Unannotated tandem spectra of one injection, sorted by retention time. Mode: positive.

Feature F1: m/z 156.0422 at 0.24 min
mz,intensity
156.0419,100
74.0965,18
130.0629,12
110.0712,4
96.9685,2
112.0522,2
75.0998,1
96.9216,1
98.9187,1
131.0665,1

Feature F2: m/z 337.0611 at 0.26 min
mz,intensity
96.9217,100
337.0609,81
80.9479,47
82.9449,38
140.0682,38
204.0242,20
90.9765,13
279.0553,12
203.0766,12
132.0032,12

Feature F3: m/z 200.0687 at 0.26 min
mz,intensity
140.9948,100
200.0711,77
80.9479,45
82.9449,34
102.0913,9
134.0187,9
90.9765,6
156.0781,5
142.9929,5
141.9982,5

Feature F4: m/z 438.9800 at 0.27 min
mz,intensity
403.0072,100
112.8956,15
381.0240,14
80.9479,13
404.0104,12
114.8930,7
98.9188,6
199.9905,5
82.9449,4
62.9820,4

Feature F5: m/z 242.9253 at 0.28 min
mz,intensity
203.0526,100
106.9505,14
80.9478,14
114.8930,12
116.8909,6
112.8956,6
186.9120,5
122.9656,3
176.0683,3
82.9450,3

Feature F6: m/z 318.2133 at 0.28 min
mz,intensity
144.1019,100
80.9478,42
203.0525,33
175.1188,25
135.0028,9
140.0681,9
145.1053,9
138.9064,8
191.0403,5
82.9448,5

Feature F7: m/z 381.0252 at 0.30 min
mz,intensity
381.0252,100
203.0526,86
199.9906,59
80.9479,34
255.0322,19
82.9449,19
164.9298,16
323.0195,15
62.9820,12
337.0350,12

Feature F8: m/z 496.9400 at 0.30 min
mz,intensity
403.0073,100
381.0233,26
460.9659,25
80.9478,15
135.0028,12
404.0107,11
82.9449,9
331.0435,7
96.9217,6
353.0279,6

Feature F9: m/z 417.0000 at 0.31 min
mz,intensity
381.0251,100
199.9906,28
382.0282,12
255.0321,9
359.0429,8
323.0193,7
337.0348,6
269.0476,4
62.9820,4
353.0298,3

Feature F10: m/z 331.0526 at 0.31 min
mz,intensity
331.0526,100
287.0540,17
225.0542,11
243.0648,11
56.9651,6
305.0648,6
269.0439,5
164.9303,5
199.0751,5
261.0746,3

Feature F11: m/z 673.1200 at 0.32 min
mz,intensity
337.0611,100
315.0786,64
381.0252,37
338.0640,13
316.0822,8
204.0241,8
199.9905,7
673.1163,5
279.0552,5
359.0441,4

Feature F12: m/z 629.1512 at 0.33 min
mz,intensity
337.0608,100
315.0786,16
338.0641,13
204.0242,7
279.0554,3
203.0766,3
247.0659,2
316.0819,2
132.0030,2
217.0557,2

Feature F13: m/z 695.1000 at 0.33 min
mz,intensity
359.0432,100
337.0609,58
315.0792,47
403.0075,31
269.0472,23
204.0243,13
360.0460,12
287.0574,10
695.0974,10
199.9904,9

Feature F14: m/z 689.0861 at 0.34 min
mz,intensity
353.0352,100
315.0787,95
396.9976,32
354.0387,13
316.0819,11
337.0610,10
331.0525,7
355.0331,7
352.9935,5
315.0439,4

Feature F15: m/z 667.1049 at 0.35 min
mz,intensity
375.0148,100
315.0786,57
331.0528,16
376.0182,13
316.0819,7
377.0149,5
353.0346,4
285.0262,2
315.0435,2
332.0618,2

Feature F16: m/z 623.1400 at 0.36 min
mz,intensity
331.0441,100
287.0541,32
243.0647,16
305.0647,15
332.0475,13
225.0543,11
269.0435,10
315.0784,5
288.0573,5
349.0552,4

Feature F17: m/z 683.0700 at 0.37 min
mz,intensity
315.0785,100
390.9854,32
316.0822,17
317.0890,9
112.8965,4
182.0440,2
114.8943,2
403.0115,2
392.9921,2
674.9206,2

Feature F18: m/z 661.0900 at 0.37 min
mz,intensity
315.0787,100
369.0038,25
316.0818,21
317.0898,6
276.1468,3
182.0450,3
176.0679,2
316.1412,2
370.0113,2
291.9281,1

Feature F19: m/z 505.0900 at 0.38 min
mz,intensity
375.0084,100
337.0606,86
359.0428,60
176.0655,24
204.0269,14
403.0141,13
269.0497,12
331.0474,9
338.0668,7
132.0043,7

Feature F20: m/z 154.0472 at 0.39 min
mz,intensity
110.0712,100
154.0493,81
95.0602,7
113.9635,4
126.0551,3
131.0109,3
136.0484,3
92.0495,2
74.0966,2
128.0703,2

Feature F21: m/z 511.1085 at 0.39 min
mz,intensity
331.0436,100
287.0535,40
381.0261,22
305.0650,18
243.0646,17
337.0610,17
269.0479,13
225.0575,12
332.0528,11
176.0667,6

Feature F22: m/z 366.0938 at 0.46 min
mz,intensity
264.9875,100
324.0009,84
366.0945,54
239.0125,38
188.0699,29
230.0812,28
229.1004,23
247.1076,18
144.0805,17
156.0829,16

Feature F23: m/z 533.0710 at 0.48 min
mz,intensity
324.0005,100
264.9921,41
367.9913,33
369.1175,15
353.0294,14
210.0520,8
280.0131,7
325.0081,7
369.0067,7
239.0114,6

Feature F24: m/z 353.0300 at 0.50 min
mz,intensity
353.0316,100
311.0403,11
309.0420,10
267.0491,9
221.0564,7
265.0501,7
251.0108,7
215.0895,6
96.9580,4
263.0425,4

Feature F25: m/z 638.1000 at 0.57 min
mz,intensity
160.0602,100
293.0969,62
132.0671,27
161.0647,7
538.8890,6
395.4445,5
294.1064,5
84.9670,4

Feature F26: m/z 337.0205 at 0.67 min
mz,intensity
215.0867,100
267.0447,76
197.0769,43
204.0272,34
311.0397,32
141.9986,19
337.0229,15
279.0597,12
70.0658,12
195.0264,10

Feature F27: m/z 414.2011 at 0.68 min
mz,intensity
397.1762,100
299.1384,50
281.1280,48
128.0708,47
239.1175,36
224.1103,31
398.1870,27
351.1731,19
70.0658,12
353.1906,11

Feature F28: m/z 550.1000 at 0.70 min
mz,intensity
188.0705,100
205.0971,32
189.0740,14
146.0601,13
302.0184,9
346.0111,7
112.0996,5
206.1033,4
188.0468,3
159.0933,3

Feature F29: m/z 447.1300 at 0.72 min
mz,intensity
261.0539,100
279.0646,33
447.1339,15
217.0680,14
262.0572,13
188.0733,10
235.0789,9
430.1158,8
316.0645,8
402.1195,7

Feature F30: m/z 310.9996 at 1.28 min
mz,intensity
224.0227,100
287.9844,86
221.1649,47
266.1893,38
305.9992,28
198.0456,15
196.0306,14
178.0185,13
180.0354,13
156.0784,12

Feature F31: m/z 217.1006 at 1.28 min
mz,intensity
194.9435,100
144.0808,72
200.1281,47
172.9531,19
195.9433,12
193.9478,8
190.9651,7
145.0858,6
212.9567,6
154.9434,5

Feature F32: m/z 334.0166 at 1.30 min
mz,intensity
287.9842,100
224.0226,78
305.9957,41
242.0381,28
206.0152,25
196.0303,12
180.0351,11
178.0194,8
314.3178,7
307.0051,6

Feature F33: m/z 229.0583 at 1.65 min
mz,intensity
229.0578,100
181.0971,73
211.1263,53
163.9421,14
128.9520,14
184.0382,8
212.1300,8
146.9630,6
84.9604,6
182.1022,4

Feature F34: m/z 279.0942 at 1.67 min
mz,intensity
243.0757,100
279.0915,67
215.0816,62
204.0437,60
261.0867,44
149.0231,44
124.0870,35
213.9258,22
156.0135,19
244.0835,19

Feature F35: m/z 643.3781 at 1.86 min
mz,intensity
102.0912,100
260.1163,36
123.1179,11
84.0813,9
270.1118,8
179.0046,6
96.0996,6

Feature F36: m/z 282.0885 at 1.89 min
mz,intensity
206.0388,100
124.0869,67
158.0065,42
282.0891,37
108.0443,29
207.0425,20
125.0906,18
92.0493,14
205.0469,12
109.0477,9

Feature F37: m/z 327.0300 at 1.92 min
mz,intensity
262.9889,100
280.9994,76
199.0277,75
181.0172,35
286.0049,19
304.0152,16
244.9792,15
217.0417,11
263.9969,10
282.0069,9

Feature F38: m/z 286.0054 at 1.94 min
mz,intensity
199.0278,100
280.9994,85
262.9885,82
181.0173,45
244.9822,17
263.9082,16
217.0405,9
286.0070,7
184.0065,7
163.0080,7

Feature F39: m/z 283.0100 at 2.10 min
mz,intensity
265.9802,100
223.9702,96
267.9782,78
225.9681,68
143.0729,26
117.0572,22
266.9839,13
224.9735,10
202.1077,7
158.0836,6

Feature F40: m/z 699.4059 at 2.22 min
mz,intensity
202.1076,100
216.1230,41
123.1180,20
84.0815,19
145.0513,16
203.1125,8
563.1277,5
102.0919,5
159.0666,5
298.2060,4

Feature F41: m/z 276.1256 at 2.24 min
mz,intensity
213.9225,100
231.9331,31
236.9383,18
276.1259,17
183.9126,14
201.9257,9
55.9352,8
169.9349,7
234.9548,7
254.9137,7

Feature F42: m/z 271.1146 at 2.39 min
mz,intensity
271.1144,100
81.0706,1
57.0706,1
95.0863,1

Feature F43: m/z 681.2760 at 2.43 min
mz,intensity
152.0703,100
285.1220,92
429.1655,77
267.1122,34
224.1068,29
430.1676,25
266.1212,17
301.1581,17
286.1321,16
411.1589,12

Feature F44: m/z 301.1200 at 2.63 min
mz,intensity
255.1122,100
256.0999,94
283.1069,66
241.0966,54
227.1172,18
301.1171,14
284.1144,13
102.0915,13
242.1004,12
240.0926,11

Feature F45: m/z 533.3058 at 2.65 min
mz,intensity
102.0912,100
123.1180,14
81.0704,5
103.0953,4
152.0491,3
391.3148,3
507.7890,3
521.5226,3
85.0151,3
66.9998,2

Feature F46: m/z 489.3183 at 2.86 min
mz,intensity
102.0912,100
489.3183,33
123.1175,10
128.1080,4
103.0958,3
109.1285,3
256.1272,3
86.0971,3
215.7647,3
178.1683,3

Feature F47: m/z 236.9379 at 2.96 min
mz,intensity
193.0280,100
213.9224,88
202.0335,83
161.0469,72
170.0523,42
55.9348,29
230.0443,22
201.9225,21
156.0134,20
183.9146,19

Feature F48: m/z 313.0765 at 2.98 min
mz,intensity
156.0766,100
313.0766,93
158.0065,47
108.0442,45
157.0806,38
156.0112,37
157.0146,33
92.0493,24
246.1058,20
109.0476,18

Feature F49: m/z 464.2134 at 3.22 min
mz,intensity
288.1586,100
203.0703,55
297.1222,35
464.2176,31
289.1618,24
137.0615,9
204.0762,8
298.1304,6
288.1299,4
84.0813,3

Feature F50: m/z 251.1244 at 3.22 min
mz,intensity
137.0611,100
123.0418,36
137.0724,19
233.1199,16
215.1085,13
138.0637,11
189.0932,9
205.1357,8
69.0706,8
226.9579,6

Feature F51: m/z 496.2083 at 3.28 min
mz,intensity
303.1335,100
285.1228,53
243.1125,49
255.1170,32
304.1381,14
301.1196,12
81.0706,10
166.0876,9
123.1180,8
225.0813,8

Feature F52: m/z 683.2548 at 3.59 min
mz,intensity
315.1012,100
190.0868,72
333.1432,66
188.0732,39
317.1184,37
148.0773,33
231.1155,33
271.1104,30
461.1634,29
315.1353,28

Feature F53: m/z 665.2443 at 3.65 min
mz,intensity
188.0705,100
315.1381,84
315.1008,49
233.0914,40
333.1071,20
269.0913,16
316.1419,15
189.0745,12
316.1046,10
101.0243,9

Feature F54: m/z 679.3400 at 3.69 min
mz,intensity
192.1019,100
264.0863,24
193.1080,19
301.1587,19
166.0884,19
389.1761,18
317.1903,17
343.1705,15
220.0997,14
291.1728,7

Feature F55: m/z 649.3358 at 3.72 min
mz,intensity
219.1335,100
156.1018,69
84.0808,32
264.2716,14
173.1308,14
299.1417,10
184.0747,8
265.2760,6
157.1065,5
262.2555,5

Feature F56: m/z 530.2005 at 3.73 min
mz,intensity
443.1407,100
172.9426,41
425.1299,35
190.9531,32
195.9587,29
213.9690,25
444.1438,25
407.1188,15
154.9341,11
426.1330,10

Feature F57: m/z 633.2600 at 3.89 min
mz,intensity
299.1379,100
300.1412,24
429.1649,13
427.1586,7
299.1058,5
271.1126,3
190.0889,3
207.1153,3
89.0600,3
428.1618,2

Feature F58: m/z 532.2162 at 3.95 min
mz,intensity
172.9427,100
445.1563,89
190.9533,88
195.9588,87
213.9693,71
427.1461,34
154.9320,29
446.1603,22
486.1840,14
428.1496,9

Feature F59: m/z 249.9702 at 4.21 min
mz,intensity
226.9540,100
203.9382,57
208.9435,53
185.9279,20
227.9569,12
121.1024,7
93.0707,7
226.9336,6
81.0701,5
121.0656,4

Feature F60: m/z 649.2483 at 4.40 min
mz,intensity
299.1378,100
300.1466,19
264.2722,13
219.1370,12
156.1037,9
326.1301,4
84.0813,4
184.0752,4
262.2540,4
271.1463,3

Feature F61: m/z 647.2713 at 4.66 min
mz,intensity
299.1374,100
184.0734,43
300.1461,17
264.2722,15
262.2537,11
299.1069,10
647.2776,7
255.1168,5
188.0722,4
313.1559,4

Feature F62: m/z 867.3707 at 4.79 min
mz,intensity
453.1669,100
437.1932,61
454.1702,28
438.1985,16
455.1684,10
184.0760,7
84.0815,7
86.0971,3
70.0658,2
119.0865,2

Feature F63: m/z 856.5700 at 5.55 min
mz,intensity
184.0733,100
86.0964,37
146.9817,36
185.0769,7
673.5149,6
674.5163,4
124.9998,4
71.0858,3
60.0812,3
81.0700,3

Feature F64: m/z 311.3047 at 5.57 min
mz,intensity
100.1134,100
186.2250,94
229.2314,91
57.0709,37
270.3201,34
71.0866,33
83.0866,26
85.1023,17
187.2286,17
230.2350,16

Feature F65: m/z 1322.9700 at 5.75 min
mz,intensity
184.0733,100
146.9818,78
86.0964,39
782.5676,7
599.5093,5
185.0798,5
95.0862,5
81.0704,4
67.0549,4
83.0861,3

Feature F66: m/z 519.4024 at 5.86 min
mz,intensity
239.1613,100
303.2282,14
240.1644,14
104.1068,13
184.0732,11
519.4019,10
502.4990,6
280.2625,3
69.0707,3
97.1012,3

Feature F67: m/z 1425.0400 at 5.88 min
mz,intensity
146.9817,100
86.0964,63
184.0731,22
647.5102,9
830.5798,4
67.0548,4
95.0861,4
81.0704,4
649.5271,3
105.0706,3

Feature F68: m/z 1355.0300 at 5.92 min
mz,intensity
184.0733,100
146.9817,13
86.0964,12
185.0768,4
125.0013,2
60.0816,2
758.5862,2

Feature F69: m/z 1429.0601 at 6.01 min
mz,intensity
146.9817,100
86.0964,46
184.0733,23
649.5146,17
832.5942,8
650.5229,6
81.0701,5
95.0862,3
67.0548,3
87.0448,3

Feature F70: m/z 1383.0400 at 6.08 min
mz,intensity
184.0732,100
146.9817,96
86.0964,61
621.4997,15
185.0784,6
623.5023,5
57.0706,4
71.0862,4
804.5598,4
1062.7085,4

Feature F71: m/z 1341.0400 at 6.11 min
mz,intensity
146.9817,100
184.0734,67
86.0964,43
599.5089,5
57.0705,5
95.0860,4
71.0861,4
782.5779,4
69.0706,3
577.5246,3

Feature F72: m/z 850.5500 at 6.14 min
mz,intensity
184.0733,100
146.9817,34
86.0963,25
185.0781,5
125.0007,2
71.0861,2
60.0814,2
600.5151,2
782.5837,2
715.0235,2

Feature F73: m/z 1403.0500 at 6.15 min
mz,intensity
146.9817,100
86.0964,60
184.0733,31
623.5042,6
775.7322,4
878.3076,4
1005.8080,4
447.6986,4
91.9415,4
322.1673,4

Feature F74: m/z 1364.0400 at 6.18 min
mz,intensity
146.9818,100
184.0733,58
86.0963,43
621.4972,4
623.5035,3
57.0705,3
782.5708,3
599.5065,3
783.5914,3
717.1129,3

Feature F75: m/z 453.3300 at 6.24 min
mz,intensity
187.0392,100
188.0425,14
71.0860,6
57.0704,4
85.1022,4
236.7389,3
202.9000,3

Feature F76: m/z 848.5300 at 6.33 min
mz,intensity
184.0733,100
146.9818,52
86.0964,33
185.0789,7
782.5755,4
95.0864,3
599.5103,3
125.0009,3
780.5607,3
597.4929,3

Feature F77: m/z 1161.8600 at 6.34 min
mz,intensity
184.0733,100
146.9818,43
86.0964,28
185.0795,6
125.0009,3
81.0704,2
57.0705,2
1063.5831,2
87.1000,2
71.0736,2

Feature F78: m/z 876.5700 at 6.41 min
mz,intensity
184.0734,100
146.9818,50
86.0965,35
625.5221,4
125.0009,3
185.0783,3
459.1701,3
770.5486,3
622.8546,3
57.0705,3

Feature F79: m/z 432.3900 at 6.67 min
mz,intensity
165.0909,100
166.0945,67
432.3872,42
164.0832,35
167.0990,16
206.1256,11
205.1222,8
57.0703,5
71.0858,4
136.0886,4

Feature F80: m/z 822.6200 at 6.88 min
mz,intensity
184.0733,100
86.0964,21
146.9818,12
185.0770,7
124.9999,6
184.0506,3
283.2669,2
60.0815,2
186.0799,2
162.9563,1

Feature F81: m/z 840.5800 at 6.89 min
mz,intensity
184.0732,100
146.9817,41
86.0963,38
185.0793,8
97.1016,3
186.0798,3
125.0007,3
83.0860,3
81.0703,3
69.0704,3

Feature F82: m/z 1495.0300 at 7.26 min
mz,intensity
184.0733,100
146.9817,92
86.0963,52
649.5171,15
185.0795,8
57.0706,5
95.0858,5
650.5217,4
81.0704,4
125.0003,3

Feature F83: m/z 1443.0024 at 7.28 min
mz,intensity
146.9818,100
86.0964,44
184.0734,26
721.4844,6
780.5694,5
597.4963,5
957.0803,4
515.7341,3
81.0704,3
583.1819,3

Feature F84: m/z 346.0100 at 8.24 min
mz,intensity
112.0994,100
302.0186,43
172.0313,11
70.0659,11
108.9593,9
217.0292,9
243.0076,8
218.9347,7
186.0470,6
136.0632,6

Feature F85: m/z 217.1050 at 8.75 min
mz,intensity
194.9435,100
200.1281,36
217.1053,17
195.9433,11
212.9541,9
193.9484,8
176.9742,8
176.9329,6
172.9536,6
194.9848,3

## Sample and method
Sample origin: Homo sapiens
Acquired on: Q Exactive
Preparation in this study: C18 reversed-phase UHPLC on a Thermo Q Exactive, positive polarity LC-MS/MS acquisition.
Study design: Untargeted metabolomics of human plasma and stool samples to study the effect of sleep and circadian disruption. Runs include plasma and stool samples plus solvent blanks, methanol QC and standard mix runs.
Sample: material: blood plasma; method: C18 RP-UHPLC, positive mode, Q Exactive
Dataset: ONR HumanStudy
